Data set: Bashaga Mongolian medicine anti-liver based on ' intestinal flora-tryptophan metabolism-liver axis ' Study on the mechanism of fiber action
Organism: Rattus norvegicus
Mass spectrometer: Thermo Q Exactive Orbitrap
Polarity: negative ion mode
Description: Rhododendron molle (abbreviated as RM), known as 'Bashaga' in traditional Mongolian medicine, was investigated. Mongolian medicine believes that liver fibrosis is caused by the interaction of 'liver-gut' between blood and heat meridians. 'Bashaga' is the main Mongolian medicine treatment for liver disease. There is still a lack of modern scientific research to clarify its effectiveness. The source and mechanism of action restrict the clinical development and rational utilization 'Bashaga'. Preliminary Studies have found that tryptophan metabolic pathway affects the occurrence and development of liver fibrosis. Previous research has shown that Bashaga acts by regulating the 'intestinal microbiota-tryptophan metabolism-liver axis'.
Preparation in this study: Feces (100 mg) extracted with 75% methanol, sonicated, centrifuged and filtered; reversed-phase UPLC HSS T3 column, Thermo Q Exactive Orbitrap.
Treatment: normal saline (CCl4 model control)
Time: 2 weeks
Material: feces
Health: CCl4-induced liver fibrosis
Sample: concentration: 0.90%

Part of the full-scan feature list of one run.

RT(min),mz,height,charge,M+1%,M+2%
4.07,462.2946,6.7e4,-,-,-
4.07,281.1759,6.1e4,-,-,-
4.07,372.2385,6.1e4,-,-,-
4.07,337.2022,6.1e4,-,-,-
4.10,503.3381,4.5e5,1,34,-
4.10,316.1168,3.9e5,2,43,-
4.10,813.4637,3.5e5,-,-,-
4.10,475.2684,3.2e5,1,43,-
4.10,489.2861,1.4e5,-,-,-
4.10,455.2661,1.2e5,-,-,-
4.10,354.2369,1.1e5,-,-,-
4.10,837.2965,1.1e5,-,-,-
4.10,371.1529,8.9e4,-,-,-
4.10,569.3695,7.5e4,-,-,-
4.10,416.1823,7.3e4,-,-,-
4.10,853.3283,5.7e4,-,-,-
4.14,355.2491,3.4e5,1,26,-
4.14,475.3064,2.6e5,1,36,-
4.14,181.1226,1.3e5,-,-,-
4.14,533.3120,1.0e5,-,-,-
4.14,609.3288,9.3e4,-,-,-
4.18,347.1864,3.2e5,-,-,-
4.18,503.2320,2.5e5,-,-,-
4.18,211.0971,1.8e5,-,-,-
4.18,397.2218,1.3e5,-,-,-
4.18,278.6064,1.2e5,-,-,-
4.18,259.1816,1.2e5,-,-,-
4.18,407.1567,8.0e4,-,-,-
4.18,299.2591,7.8e4,-,-,-
4.18,240.0747,6.8e4,-,-,-
4.18,259.8161,4.8e4,-,-,-
4.21,293.1066,4.9e5,-,-,-
4.21,183.1383,3.2e5,-,-,-
4.21,519.3335,2.0e5,1,36,-
4.21,493.3174,1.8e5,-,-,-
4.21,237.1130,1.7e5,-,-,-
4.21,445.1144,1.6e5,-,-,-
4.21,357.2283,1.2e5,-,-,-
4.21,405.1920,1.1e5,-,-,-
4.21,465.3047,9.6e4,-,-,-
4.21,807.2854,9.1e4,-,-,-
4.21,473.2532,8.5e4,-,-,-
4.21,335.1866,8.0e4,-,-,-
4.21,433.2214,7.9e4,-,-,-
4.21,473.2754,7.6e4,-,-,-
4.21,441.1946,6.1e4,-,-,-
4.21,529.2834,5.9e4,-,-,-
4.21,487.2706,5.5e4,-,-,-
4.21,114.9328,4.7e4,-,-,-
4.25,371.2439,4.3e5,1,18,-
4.25,345.1354,3.8e5,-,-,-
4.25,390.1194,3.5e5,-,-,-
4.25,301.0716,3.4e5,-,-,-
4.25,299.0560,3.3e5,-,-,-
4.25,323.1859,2.6e5,-,-,-
4.25,521.3118,2.3e5,-,-,-
4.25,414.2319,1.5e5,-,-,-
4.25,487.2373,1.4e5,-,-,-
4.25,549.3441,1.2e5,-,-,-
4.25,439.1797,1.2e5,-,-,-
4.25,419.2110,1.1e5,-,-,-
4.25,331.2126,1.0e5,-,-,-
4.25,115.0388,8.6e4,-,-,-
4.25,387.1459,7.9e4,-,-,-
4.25,545.2784,7.0e4,-,-,-
4.25,405.2284,7.0e4,-,-,-
4.25,111.0187,6.5e4,-,-,-
4.28,361.2022,3.3e5,-,-,-
4.28,435.2870,2.6e5,-,-,-
4.28,553.2108,2.5e5,-,-,-
4.28,611.2129,2.5e5,-,-,-
4.28,468.2595,9.6e4,-,-,-
4.28,349.1683,8.3e4,-,-,-
4.28,496.3361,6.9e4,-,-,-
4.28,505.3534,6.6e4,-,-,-
4.32,503.3015,4.4e5,1,35,-
4.32,501.3223,3.7e5,-,-,-
4.32,209.0815,8.1e4,-,-,-
4.36,565.2475,4.6e5,1,33,-
4.36,335.2229,1.1e5,-,-,-
4.36,467.2108,9.2e4,-,-,-
4.36,239.1286,7.8e4,-,-,-
4.36,525.2888,7.3e4,-,-,-
4.36,285.6144,7.1e4,-,-,-
4.36,427.2695,4.8e4,-,-,-
4.36,571.3490,3.1e4,-,-,-
4.39,500.2976,3.4e5,1,25,-
4.39,597.2346,2.0e5,-,-,-
4.39,627.2079,1.9e5,-,-,-
4.39,459.2753,1.7e5,-,-,-
4.39,419.2803,1.3e5,-,-,-
4.39,793.3042,1.0e5,-,-,-
4.39,413.2004,7.7e4,-,-,-
4.39,105.9590,3.0e4,-,-,-
4.43,359.2804,5.0e5,1,13,-
4.43,346.0594,4.8e5,-,-,-
4.43,211.1334,4.5e5,-,-,-
4.43,369.0909,3.9e5,-,-,-
4.43,473.2909,3.8e5,1,31,17
4.43,581.2029,2.4e5,-,-,-
